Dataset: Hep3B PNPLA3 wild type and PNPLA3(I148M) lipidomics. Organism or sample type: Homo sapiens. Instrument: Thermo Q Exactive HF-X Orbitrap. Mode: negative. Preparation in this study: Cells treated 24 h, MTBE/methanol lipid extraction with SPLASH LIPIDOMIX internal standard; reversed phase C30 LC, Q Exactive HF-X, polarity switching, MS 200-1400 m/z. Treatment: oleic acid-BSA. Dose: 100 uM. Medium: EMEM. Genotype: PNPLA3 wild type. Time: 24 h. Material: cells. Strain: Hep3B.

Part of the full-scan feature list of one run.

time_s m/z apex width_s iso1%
629 906.6156 6.8e5 8 56
629 838.5605 6.2e5 13 47
630 885.5493 5.0e6 6 54
630 777.6337 2.1e6 14 44
630 788.5457 2.2e6 16 45
630 827.5632 1.1e6 19 -
630 849.5665 4.9e5 11 -
630 909.5505 4.3e5 8 53
631 745.6105 3.4e6 20 -
631 841.5211 2.3e6 11 54
631 725.6417 1.5e6 26 55
631 753.5427 7.3e5 9 36
631 383.3530 5.4e5 6 27
632 709.6466 3.7e6 13 48
632 1548.0730 1.5e6 6 86
632 909.5077 7.0e5 10 47
632 231.9313 6.5e5 8 -
633 773.5340 1.5e8 10 47
634 784.5133 1.4e6 10 44
635 871.5345 2.2e6 5 53
635 738.5082 1.7e6 10 38
635 1476.0995 1.6e6 6 82
635 750.5065 1.5e6 8 50
638 747.5663 1.2e8 9 45
638 687.5436 7.4e6 9 43
638 1450.1323 2.5e6 7 83
638 809.5157 7.3e5 8 -
638 747.9416 4.3e5 6 45
638 815.5540 2.9e6 11 47
638 731.6224 7.8e5 19 -
638 1443.1114 5.4e5 5 83
639 740.5471 1.5e7 7 43
640 739.5420 1.2e6 6 -
641 580.4945 3.7e6 9 43
641 648.4821 3.1e6 10 43
641 810.5286 1.1e6 9 39
641 814.5598 5.1e5 22 -
645 850.5605 1.4e7 10 53
645 777.6337 1.0e6 6 -
645 918.5481 4.4e5 8 56
